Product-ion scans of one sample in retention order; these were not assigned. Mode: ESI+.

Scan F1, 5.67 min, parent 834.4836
peaks = [(89.0594, 5), (133.0845, 3), (199.1711, 6), (716.5244, 2), (732.5533, 3), (733.5493, 11), (734.5573, 4), (737.5013, 100), (738.5024, 34), (739.5074, 8), (759.5416, 4), (817.4523, 2)]

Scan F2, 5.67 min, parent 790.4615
peaks = [(89.0604, 2), (133.0840, 6), (134.0902, 3), (177.1118, 4), (199.1692, 19), (440.1502, 3), (445.2657, 2), (450.2205, 2), (689.5258, 5), (690.5250, 3), (693.4764, 100), (694.4783, 39), (695.4809, 10), (696.4827, 3), (734.4180, 2)]

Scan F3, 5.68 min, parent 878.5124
peaks = [(89.0609, 3), (133.0872, 3), (177.1116, 2), (777.5704, 9), (778.5815, 2), (781.4033, 2), (781.5281, 100), (782.5299, 28), (783.5309, 11), (784.5280, 2)]

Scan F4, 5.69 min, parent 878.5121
peaks = [(89.0607, 5), (117.0706, 2), (133.0876, 5), (301.2721, 3), (397.2371, 2), (776.5789, 3), (777.5762, 7), (778.5765, 6), (779.5784, 4), (781.5287, 100), (782.5290, 39), (783.5347, 9), (858.5440, 2)]

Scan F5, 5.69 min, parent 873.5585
peaks = [(89.0610, 8), (133.0891, 8), (147.1117, 5), (177.1127, 4), (257.2538, 6), (258.2697, 5), (267.1621, 4), (301.2753, 7), (309.1907, 3), (494.8199, 3), (513.2767, 3), (571.3107, 5), (591.3561, 4), (759.5602, 5), (776.4411, 4), (776.5751, 88), (777.5714, 43), (778.5652, 12), (781.4420, 6), (781.5278, 100), (782.4536, 4), (782.5264, 9)]

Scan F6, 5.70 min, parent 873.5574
peaks = [(85.1017, 4), (89.0596, 13), (107.0847, 4), (117.0693, 5), (133.0874, 14), (177.1138, 8), (221.1414, 5), (258.2526, 6), (301.2743, 4), (460.2570, 5), (515.6570, 5), (653.5327, 4), (684.4016, 5), (759.5471, 11), (776.5716, 50), (777.4902, 6), (777.5828, 23), (778.5714, 5), (781.5280, 100), (782.5330, 12), (788.6828, 4), (870.5110, 4)]

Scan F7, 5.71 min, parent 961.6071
peaks = [(89.0584, 7), (133.0869, 9), (177.1128, 8), (221.1490, 5), (253.1242, 5), (257.2477, 6), (301.2793, 5), (372.1638, 5), (517.1995, 4), (638.2622, 7), (679.4188, 5), (849.6140, 4), (864.6304, 82), (865.6293, 37), (866.6298, 14), (867.6301, 12), (869.5801, 100), (870.0388, 4), (870.5787, 30), (921.5278, 6), (944.5797, 6), (945.6077, 4)]

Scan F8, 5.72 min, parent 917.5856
peaks = [(89.0615, 6), (131.0709, 5), (133.0874, 28), (133.1403, 4), (177.1154, 8), (238.9612, 5), (257.2502, 8), (279.7144, 5), (342.9252, 6), (493.2918, 4), (495.3315, 5), (736.8568, 5), (790.0066, 6), (803.5842, 8), (804.5538, 5), (820.6007, 100), (821.6028, 41), (822.5986, 5), (823.6273, 4), (825.5557, 83), (826.5652, 22), (900.5557, 7)]

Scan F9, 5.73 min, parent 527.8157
peaks = [(89.0603, 70), (124.9921, 10), (133.0876, 34), (177.1146, 17), (199.1272, 16), (199.1701, 10), (203.1796, 15), (405.2200, 11), (411.1702, 22), (465.2468, 14), (466.2528, 10), (476.8457, 17), (477.3478, 21), (479.3235, 24), (479.8236, 37), (485.3554, 19), (487.8312, 18), (490.3135, 19), (490.8130, 23), (491.3278, 12), (525.2642, 100), (526.2784, 13)]

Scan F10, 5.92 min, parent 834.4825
peaks = [(89.0590, 3), (133.0878, 4), (177.1141, 4), (719.3562, 2), (719.5001, 3), (732.5402, 3), (733.5501, 6), (734.5465, 6), (737.5029, 100), (738.4070, 2), (738.5067, 38), (739.5085, 9), (740.5176, 3), (759.5464, 3), (779.3857, 3), (831.5842, 3)]

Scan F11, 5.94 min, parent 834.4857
peaks = [(133.0883, 3), (719.4982, 3), (733.5451, 4), (734.5494, 3), (737.5018, 100), (738.5024, 36), (739.5089, 9), (759.5447, 2)]

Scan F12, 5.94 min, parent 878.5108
peaks = [(133.0871, 2), (177.1105, 3), (776.5723, 4), (777.5795, 6), (778.5772, 3), (781.5296, 100), (782.4218, 2), (782.5314, 38), (783.5345, 12), (784.5332, 2)]

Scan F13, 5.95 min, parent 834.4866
peaks = [(733.5471, 10), (734.5507, 3), (737.4114, 2), (737.5022, 100), (738.5059, 49), (739.5076, 10)]

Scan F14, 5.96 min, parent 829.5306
peaks = [(85.1013, 3), (89.0609, 4), (133.0853, 6), (169.1021, 2), (177.1120, 7), (213.2229, 3), (221.1382, 4), (257.2436, 4), (301.2765, 3), (715.5286, 6), (732.5476, 62), (733.5515, 19), (734.5549, 7), (735.5800, 3), (737.5042, 100), (738.5015, 11), (825.5082, 2), (826.0546, 2), (827.4001, 2)]

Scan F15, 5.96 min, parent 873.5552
peaks = [(89.0600, 10), (131.0699, 2), (133.0868, 12), (134.0893, 3), (169.1966, 2), (177.1104, 4), (178.1170, 3), (257.2463, 5), (266.1714, 2), (301.2705, 6), (591.3627, 2), (759.5573, 5), (776.5731, 82), (777.5780, 40), (778.5770, 8), (779.5857, 3), (781.5284, 100), (781.6694, 3), (782.5297, 16), (869.4507, 3), (869.5441, 3)]

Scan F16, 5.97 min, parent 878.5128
peaks = [(89.0614, 2), (177.1127, 3), (776.5742, 2), (777.5802, 8), (778.5757, 5), (781.5290, 100), (782.5317, 41), (783.5344, 14), (784.5414, 3), (803.5714, 2)]

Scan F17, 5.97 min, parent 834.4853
peaks = [(89.0601, 3), (177.1167, 3), (719.4965, 2), (733.5551, 4), (734.5510, 2), (737.5040, 100), (738.5052, 40), (739.5104, 11)]

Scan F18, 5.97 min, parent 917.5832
peaks = [(89.0589, 4), (117.0905, 2), (133.0860, 12), (169.1924, 4), (177.1132, 5), (178.1179, 3), (213.2253, 3), (221.1367, 3), (257.2511, 4), (301.2762, 3), (483.3050, 2), (635.3918, 3), (677.9731, 2), (803.5660, 9), (820.5999, 88), (821.5993, 31), (822.5995, 8), (823.6146, 3), (825.5541, 100), (826.5573, 25), (900.5599, 5), (914.5975, 4)]

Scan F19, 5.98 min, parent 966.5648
peaks = [(89.0596, 3), (851.5770, 2), (864.6329, 6), (865.6326, 22), (866.6286, 13), (869.5823, 100), (870.5827, 47), (871.5908, 11), (872.5872, 4), (891.6240, 7)]

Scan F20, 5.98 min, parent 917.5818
peaks = [(89.0613, 6), (133.0870, 16), (171.1410, 3), (175.0947, 4), (177.1138, 11), (221.1405, 3), (257.2467, 2), (265.1590, 2), (301.2779, 5), (577.1335, 4), (635.3913, 2), (789.9832, 3), (803.5613, 7), (804.5779, 3), (804.6072, 3), (820.5986, 67), (821.6027, 37), (822.6083, 7), (825.5547, 100), (826.4941, 2), (826.5607, 20), (841.5254, 2)]

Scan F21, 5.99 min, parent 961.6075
peaks = [(89.0597, 11), (117.0898, 3), (131.0700, 4), (133.0840, 19), (161.1189, 5), (175.0952, 3), (177.1123, 15), (213.2225, 5), (221.1367, 7), (257.2467, 5), (301.2798, 7), (385.1808, 4), (847.5984, 8), (864.6302, 79), (865.6334, 39), (866.6490, 8), (869.4958, 6), (869.5836, 100), (870.5870, 32), (871.5842, 3), (944.5750, 4), (944.6332, 3)]

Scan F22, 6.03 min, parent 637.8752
peaks = [(80.0555, 27), (89.0602, 78), (133.0879, 100), (144.0778, 35), (177.1111, 39), (199.1264, 38), (221.1392, 42), (233.1947, 20), (276.1550, 24), (297.2469, 43), (586.9110, 29), (587.4072, 26), (595.4229, 47), (595.9301, 22), (597.8981, 57), (598.4030, 42), (600.3839, 57), (600.8791, 23), (634.3346, 22), (635.0681, 21), (635.4053, 73), (636.3710, 26)]

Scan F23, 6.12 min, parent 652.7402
peaks = [(85.1026, 16), (87.0439, 24), (89.0607, 100), (121.0643, 31), (133.0869, 100), (144.0774, 17), (165.0905, 28), (166.0907, 17), (177.1136, 59), (221.1368, 26), (243.1535, 18), (247.2073, 27), (291.2333, 32), (407.2009, 25), (451.2271, 18), (495.2549, 20), (645.0764, 24), (645.4078, 25), (649.4281, 16), (650.7463, 73), (651.0820, 57), (652.7330, 64)]

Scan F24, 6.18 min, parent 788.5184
peaks = [(87.0446, 6), (89.0606, 28), (102.0681, 3), (121.0658, 8), (133.0867, 31), (144.0778, 7), (147.0804, 6), (166.0937, 3), (177.1135, 13), (221.1399, 5), (227.2011, 100), (228.2048, 13), (247.2052, 13), (291.2308, 10), (363.1779, 5), (407.2046, 6), (495.2569, 4), (773.5228, 3), (780.0107, 5), (780.5040, 7), (782.4752, 4), (788.5172, 52)]

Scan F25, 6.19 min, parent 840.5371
peaks = [(89.0612, 2), (133.0868, 3), (227.2006, 10), (228.2047, 7), (229.2099, 2), (639.3564, 3), (836.5872, 7), (837.5043, 4), (837.5856, 3), (838.0009, 3), (838.5123, 2), (840.5375, 100)]

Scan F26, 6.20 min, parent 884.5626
peaks = [(89.0621, 2), (133.0850, 4), (177.1117, 1), (227.2004, 11), (228.2051, 9), (229.2085, 3), (683.3843, 2), (880.6061, 7), (881.4031, 1), (881.5358, 3), (881.6166, 3), (882.0352, 3), (882.5287, 2), (882.6142, 1), (884.5627, 100)]

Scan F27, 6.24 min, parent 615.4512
peaks = [(89.0602, 5), (133.0867, 6), (177.1128, 3), (227.2014, 100), (228.2048, 14), (597.4216, 17), (598.4243, 6), (615.4506, 19)]

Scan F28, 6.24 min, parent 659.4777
peaks = [(89.0606, 5), (133.0865, 6), (177.1133, 3), (227.2015, 100), (228.2048, 16), (641.4474, 12), (642.4505, 4), (659.4773, 18)]

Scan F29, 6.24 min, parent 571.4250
peaks = [(89.0602, 4), (133.0864, 5), (177.1131, 2), (227.2014, 100), (228.2049, 15), (553.3947, 16), (554.3984, 5), (571.4247, 10)]

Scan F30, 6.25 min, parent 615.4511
peaks = [(89.0602, 5), (133.0865, 6), (177.1131, 3), (227.2015, 100), (228.2050, 16), (597.4209, 17), (598.4254, 5), (615.4513, 18)]

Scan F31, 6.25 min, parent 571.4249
peaks = [(89.0602, 4), (133.0865, 4), (227.2017, 100), (228.2047, 15), (553.3954, 14), (554.3989, 4), (571.4244, 9)]

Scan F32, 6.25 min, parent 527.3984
peaks = [(89.0604, 2), (133.0870, 4), (177.1128, 2), (227.2016, 100), (228.2047, 15), (509.3690, 16), (510.3726, 4), (527.3990, 6)]

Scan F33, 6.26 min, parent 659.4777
peaks = [(89.0602, 5), (133.0865, 6), (177.1129, 3), (227.2015, 100), (228.2048, 15), (641.4473, 12), (642.4509, 4), (659.4776, 19)]

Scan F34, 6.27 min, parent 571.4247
peaks = [(89.0603, 3), (133.0864, 4), (177.1126, 2), (227.2016, 100), (228.2048, 15), (553.3950, 20), (554.3979, 6), (571.4243, 13)]

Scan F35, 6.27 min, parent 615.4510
peaks = [(89.0603, 5), (133.0866, 4), (177.1123, 2), (227.2014, 100), (228.2048, 16), (597.4216, 13), (598.4252, 5), (615.4510, 15)]

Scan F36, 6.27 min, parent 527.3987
peaks = [(89.0603, 3), (133.0863, 3), (227.2014, 100), (228.2049, 16), (509.3689, 16), (510.3730, 5), (527.3994, 6)]

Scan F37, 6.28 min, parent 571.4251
peaks = [(89.0603, 4), (133.0868, 4), (177.1132, 2), (227.2016, 100), (228.2051, 15), (553.3951, 16), (554.3989, 5), (571.4249, 10)]

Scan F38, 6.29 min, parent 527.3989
peaks = [(89.0606, 3), (133.0871, 3), (177.1121, 2), (227.2016, 100), (228.2050, 16), (509.3693, 17), (510.3728, 5), (527.3994, 6)]

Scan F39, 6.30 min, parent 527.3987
peaks = [(89.0602, 3), (133.0861, 3), (227.2015, 100), (228.2045, 14), (509.3683, 17), (510.3712, 5), (527.3997, 6)]

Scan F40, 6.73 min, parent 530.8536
peaks = [(89.0611, 8), (133.0877, 10), (144.0783, 3), (166.0918, 2), (177.1103, 7), (210.1181, 3), (211.2077, 3), (232.1271, 2), (247.2112, 2), (254.1393, 2), (255.2327, 100), (256.2352, 20), (265.1651, 3), (315.2113, 2), (417.2382, 3), (421.2408, 2), (519.8600, 5), (522.3432, 10), (522.8370, 3), (528.3814, 3), (529.3269, 6), (530.8552, 10)]

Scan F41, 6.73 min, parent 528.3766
peaks = [(89.0593, 9), (123.1171, 5), (131.0728, 4), (133.0884, 9), (177.1154, 5), (221.1377, 2), (227.2004, 6), (228.1952, 3), (232.1375, 3), (255.2322, 100), (256.2344, 20), (327.1965, 3), (377.2137, 2), (417.2318, 2), (509.4078, 6), (513.3613, 2), (519.8635, 3), (520.3601, 3), (522.3524, 3), (525.2962, 3), (525.3506, 4), (526.4226, 7)]

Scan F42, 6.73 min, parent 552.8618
peaks = [(87.0458, 4), (89.0597, 9), (133.0845, 8), (155.1011, 6), (161.1356, 3), (177.1135, 7), (210.1147, 5), (211.2075, 4), (227.2012, 30), (228.2059, 6), (231.2156, 4), (232.1292, 5), (255.2327, 100), (256.2370, 13), (439.2542, 4), (491.2925, 4), (544.3515, 7), (544.8569, 7), (549.3385, 3), (550.3823, 4), (551.3272, 8), (552.8689, 8)]

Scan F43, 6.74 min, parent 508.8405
peaks = [(89.0588, 7), (133.0872, 8), (177.1131, 5), (188.1037, 3), (210.1192, 3), (232.1339, 2), (254.1422, 3), (255.2320, 100), (256.2362, 19), (257.2382, 2), (500.3251, 3), (500.8287, 5), (507.2928, 6), (508.8337, 3)]

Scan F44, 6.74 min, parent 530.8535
peaks = [(89.0601, 5), (133.0859, 10), (134.0863, 2), (166.0904, 3), (177.1161, 4), (210.1171, 6), (255.2324, 100), (256.2365, 23), (276.1554, 6), (417.2387, 2), (498.3815, 2), (507.2894, 2), (520.3640, 3), (522.3371, 5), (522.8417, 5), (528.3746, 2), (529.2966, 6), (529.3311, 8), (530.8525, 7)]

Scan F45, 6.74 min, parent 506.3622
peaks = [(85.1015, 3), (89.0610, 3), (133.0868, 6), (188.1034, 2), (211.2042, 3), (221.1414, 4), (232.1266, 2), (255.2325, 100), (256.2369, 16), (265.1615, 2), (315.2189, 3), (447.2673, 2), (497.8542, 3), (500.3301, 4), (501.3379, 2)]

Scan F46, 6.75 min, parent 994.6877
peaks = [(87.0436, 2), (89.0596, 9), (133.0870, 5), (221.1395, 3), (255.2323, 100), (256.2361, 21), (433.3135, 2), (493.3374, 3), (576.3514, 2), (695.3774, 3), (725.3912, 2), (771.4272, 2), (935.4501, 3), (992.6203, 3), (994.6878, 56)]

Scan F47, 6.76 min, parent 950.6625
peaks = [(89.0606, 12), (133.0865, 12), (177.1137, 3), (255.2332, 100), (256.2365, 17), (257.2425, 3), (933.6360, 4), (934.6441, 2), (950.6619, 88)]

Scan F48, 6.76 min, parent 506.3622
peaks = [(85.1018, 2), (87.0443, 3), (89.0600, 9), (109.0987, 2), (117.0938, 3), (133.0870, 10), (166.0886, 3), (177.1120, 7), (188.1062, 2), (211.2058, 8), (227.1996, 5), (254.1458, 2), (255.1987, 3), (255.2335, 100), (256.2367, 18), (377.2119, 3), (447.2733, 3), (497.8338, 2), (500.3318, 6), (501.3205, 3), (504.8109, 3)]

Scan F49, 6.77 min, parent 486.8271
peaks = [(81.0699, 3), (87.0439, 3), (89.0604, 8), (133.0882, 8), (177.1135, 3), (188.1059, 4), (211.2057, 8), (232.1311, 3), (233.2306, 2), (255.2320, 100), (256.2345, 22), (353.2673, 2), (373.2179, 3), (478.3177, 3), (485.3102, 4), (486.8212, 3)]

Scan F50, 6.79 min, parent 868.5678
peaks = [(89.0591, 2), (133.0870, 2), (255.2318, 8), (256.2364, 6), (257.2375, 3), (639.3525, 1), (864.6188, 8), (865.6141, 4), (868.5687, 100)]

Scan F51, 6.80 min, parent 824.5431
peaks = [(255.2338, 7), (256.2367, 6), (257.2399, 3), (595.3296, 3), (820.5906, 5), (821.5939, 3), (824.5425, 100)]

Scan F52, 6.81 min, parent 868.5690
peaks = [(89.0608, 1), (255.2311, 6), (256.2362, 7), (257.2390, 3), (639.3561, 2), (864.6192, 7), (865.6228, 3), (868.5682, 100)]

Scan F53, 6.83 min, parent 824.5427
peaks = [(255.2334, 7), (256.2361, 6), (257.2403, 2), (595.3296, 2), (820.5916, 5), (821.6048, 2), (824.5435, 100)]

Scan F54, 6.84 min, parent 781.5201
peaks = [(779.5137, 100), (781.5216, 11)]

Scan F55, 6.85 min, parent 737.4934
peaks = [(735.4872, 100), (737.4941, 11)]

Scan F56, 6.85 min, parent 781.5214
peaks = [(779.5135, 100), (781.5197, 10)]

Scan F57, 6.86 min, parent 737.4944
peaks = [(735.4879, 100), (737.4933, 11)]

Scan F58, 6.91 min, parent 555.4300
peaks = [(89.0597, 3), (133.0863, 4), (255.2324, 100), (256.2359, 18), (257.2393, 2), (537.3992, 17), (538.4023, 6), (555.4290, 8)]

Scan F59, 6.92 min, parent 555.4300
peaks = [(89.0601, 2), (133.0862, 3), (255.2326, 100), (256.2359, 17), (537.3995, 16), (538.4038, 6), (555.4296, 7)]

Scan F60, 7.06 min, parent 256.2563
peaks = [(88.0787, 47), (102.0920, 58), (116.1059, 100), (137.9613, 53), (144.1055, 27), (153.0733, 36), (184.1734, 37), (186.1842, 41), (187.9351, 63), (238.2531, 42)]

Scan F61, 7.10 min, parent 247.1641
peaks = [(124.0864, 100), (125.0881, 7), (148.0882, 12), (176.9956, 6), (189.1033, 7), (206.1370, 14), (221.1547, 11), (229.9182, 6)]

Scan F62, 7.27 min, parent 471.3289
peaks = [(114.1006, 4), (134.1055, 3), (158.1613, 4), (167.1418, 3), (169.1465, 10), (211.1698, 5), (212.9515, 4), (227.2036, 4), (303.1384, 5), (307.1165, 4), (308.2624, 3), (325.2804, 3), (353.2293, 4), (380.9483, 4), (409.2473, 3), (413.3206, 3), (424.3403, 4), (454.4209, 3), (469.3168, 8), (471.3323, 100)]

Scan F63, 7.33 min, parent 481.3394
peaks = [(87.0457, 4), (89.0606, 20), (95.0890, 3), (102.0670, 2), (131.0710, 3), (133.0849, 23), (177.1129, 17), (178.1173, 3), (199.1280, 2), (221.1407, 3), (239.2402, 4), (283.1949, 3), (283.2648, 100), (284.2658, 15), (285.2720, 5), (362.7236, 2), (459.2815, 3), (479.3349, 3)]

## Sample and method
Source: Homo sapiens
Instrument: maXis
Study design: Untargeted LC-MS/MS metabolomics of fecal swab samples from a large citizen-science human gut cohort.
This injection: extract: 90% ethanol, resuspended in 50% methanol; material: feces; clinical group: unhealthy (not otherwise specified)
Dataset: AmericanGut3K dataset
